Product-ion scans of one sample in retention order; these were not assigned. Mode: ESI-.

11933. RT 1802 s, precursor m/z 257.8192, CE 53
221.842 <100>
77.496 <61>
100.948 <52>
72.520 <52>

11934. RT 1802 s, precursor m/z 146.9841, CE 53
61.988 <100>
67.260 <4>
114.376 <4>
141.779 <4>
96.063 <4>
78.262 <4>
65.629 <3>

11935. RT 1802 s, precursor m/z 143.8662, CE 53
92.922 <100>
88.855 <90>
92.495 <85>
51.338 <75>
53.795 <72>
85.202 <71>

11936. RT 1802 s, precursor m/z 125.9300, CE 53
61.488 <100>
57.564 <95>
54.559 <91>
64.416 <90>

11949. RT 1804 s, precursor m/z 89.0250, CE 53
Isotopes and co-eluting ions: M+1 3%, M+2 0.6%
89.025 <100>
71.014 <2>
87.009 <2>

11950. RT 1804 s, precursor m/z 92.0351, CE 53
92.035 <100>
60.689 <23>
62.508 <23>

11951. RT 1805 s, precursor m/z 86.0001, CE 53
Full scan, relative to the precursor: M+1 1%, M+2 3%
86.000 <100>
63.062 <22>
63.834 <20>

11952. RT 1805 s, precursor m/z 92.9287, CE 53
92.929 <100>
65.015 <71>
65.999 <49>
50.054 <39>

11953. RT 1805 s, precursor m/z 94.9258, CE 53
78.312 <100>
88.417 <97>
55.708 <88>

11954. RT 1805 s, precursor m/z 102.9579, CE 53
89.348 <100>
90.278 <100>
94.416 <91>
64.580 <90>

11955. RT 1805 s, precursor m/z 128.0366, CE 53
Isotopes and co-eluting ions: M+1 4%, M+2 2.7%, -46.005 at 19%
128.037 <100>
106.173 <77>
51.849 <76>
89.927 <76>
72.809 <70>
74.550 <63>

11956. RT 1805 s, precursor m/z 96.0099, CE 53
92.976 <100>
68.014 <96>
56.974 <91>
75.238 <90>

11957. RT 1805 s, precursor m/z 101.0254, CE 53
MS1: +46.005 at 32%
96.052 <100>
68.312 <85>

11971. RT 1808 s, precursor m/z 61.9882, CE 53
61.988 <100>

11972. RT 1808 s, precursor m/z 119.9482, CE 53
61.988 <100>
94.487 <6>
102.161 <6>
63.147 <5>
58.518 <5>

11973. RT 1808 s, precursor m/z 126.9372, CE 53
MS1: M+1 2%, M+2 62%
82.946 <100>
101.282 <65>
115.240 <62>
59.030 <55>
60.650 <54>
54.014 <49>
51.454 <48>
61.882 <47>

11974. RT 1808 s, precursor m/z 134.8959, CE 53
134.896 <100>
72.017 <38>
109.079 <33>
59.965 <32>
97.935 <31>

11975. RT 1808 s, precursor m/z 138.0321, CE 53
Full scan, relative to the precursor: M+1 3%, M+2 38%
125.086 <100>
126.676 <95>
50.283 <78>

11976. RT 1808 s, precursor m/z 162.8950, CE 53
106.602 <100>
54.686 <91>
54.205 <89>
57.131 <87>
83.749 <86>
148.829 <84>
149.501 <82>
54.581 <71>

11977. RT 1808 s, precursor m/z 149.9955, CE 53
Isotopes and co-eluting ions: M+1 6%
122.749 <100>
140.928 <95>
91.972 <93>
134.707 <91>
81.128 <87>
56.631 <82>
63.487 <78>
65.357 <70>

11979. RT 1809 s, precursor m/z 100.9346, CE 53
72.835 <100>
60.305 <98>

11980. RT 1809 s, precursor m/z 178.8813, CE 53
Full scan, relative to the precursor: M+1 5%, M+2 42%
57.976 <100>
178.882 <51>
73.061 <37>
62.054 <34>

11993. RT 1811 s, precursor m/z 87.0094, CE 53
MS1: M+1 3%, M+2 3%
58.073 <100>
69.103 <86>
50.995 <83>
60.982 <72>
51.048 <68>
55.980 <67>

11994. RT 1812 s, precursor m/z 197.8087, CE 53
162.840 <100>
197.808 <47>
195.128 <25>
176.892 <24>

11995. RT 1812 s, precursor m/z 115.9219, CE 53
107.709 <100>
55.169 <91>
108.528 <83>
56.306 <80>
65.426 <78>
50.649 <64>

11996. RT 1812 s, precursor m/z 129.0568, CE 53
103.650 <100>
51.150 <82>
115.223 <82>
92.162 <81>
72.488 <77>
73.668 <77>
63.923 <76>
66.870 <71>
64.907 <65>

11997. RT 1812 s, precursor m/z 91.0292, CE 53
91.029 <100>
76.699 <88>
52.364 <74>
63.383 <73>

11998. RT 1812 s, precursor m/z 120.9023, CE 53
59.852 <100>
108.835 <100>
70.233 <96>
102.549 <94>
59.065 <91>
90.210 <89>
71.249 <87>
51.219 <83>
59.972 <69>

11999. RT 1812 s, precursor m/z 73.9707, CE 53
69.014 <100>
66.377 <91>

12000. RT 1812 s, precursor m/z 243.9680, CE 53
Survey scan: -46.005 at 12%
99.927 <100>
91.974 <82>
108.384 <60>
84.136 <53>
62.664 <53>
101.412 <51>
69.799 <51>
53.369 <49>
52.609 <48>
57.468 <47>
51.410 <46>

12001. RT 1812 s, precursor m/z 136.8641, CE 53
93.035 <100>
133.265 <61>
51.875 <60>
114.362 <56>
75.382 <54>
58.244 <49>
62.769 <48>

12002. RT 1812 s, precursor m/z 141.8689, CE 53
73.559 <100>
121.561 <98>
89.478 <95>
116.300 <94>
109.735 <92>
113.924 <87>
55.454 <87>
75.592 <80>
51.841 <76>

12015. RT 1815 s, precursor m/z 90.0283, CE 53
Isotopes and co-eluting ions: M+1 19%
90.029 <100>
82.519 <20>
51.982 <20>

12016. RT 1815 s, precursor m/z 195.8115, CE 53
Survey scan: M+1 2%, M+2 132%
160.843 <100>
195.811 <31>
132.100 <23>
63.236 <22>
91.569 <21>
110.572 <21>
61.874 <19>

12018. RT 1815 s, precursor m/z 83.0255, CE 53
83.026 <100>
57.900 <47>
67.775 <46>
65.283 <45>

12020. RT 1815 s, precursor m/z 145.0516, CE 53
52.255 <100>
137.864 <92>
107.514 <90>
105.350 <85>
54.092 <83>
59.364 <83>
69.857 <79>
58.372 <77>

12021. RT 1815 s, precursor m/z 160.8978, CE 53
116.874 <100>
102.558 <96>
148.734 <93>
77.848 <88>
88.507 <87>
112.159 <85>
140.691 <85>
69.119 <84>
60.586 <78>
54.962 <77>

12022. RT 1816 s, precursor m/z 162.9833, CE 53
161.397 <100>
87.631 <91>
141.813 <91>
53.767 <88>
116.701 <87>
84.552 <86>
62.863 <83>
89.316 <82>
57.720 <73>
51.317 <69>
52.608 <67>

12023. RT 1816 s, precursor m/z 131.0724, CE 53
57.244 <100>
85.661 <94>
78.910 <92>
124.752 <82>
78.779 <79>
106.582 <77>
127.682 <72>
65.626 <71>
53.760 <62>

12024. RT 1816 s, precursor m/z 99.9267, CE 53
82.323 <100>
82.433 <94>
64.541 <92>
51.381 <90>
63.596 <90>
60.896 <84>
66.733 <80>

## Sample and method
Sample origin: Rattus norvegicus
Mass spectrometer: Thermo Q Exactive Orbitrap
Material: serum
Time: 3 weeks treatment
Health: control (group housed)
Treatment: vehicle (saline)
Sample: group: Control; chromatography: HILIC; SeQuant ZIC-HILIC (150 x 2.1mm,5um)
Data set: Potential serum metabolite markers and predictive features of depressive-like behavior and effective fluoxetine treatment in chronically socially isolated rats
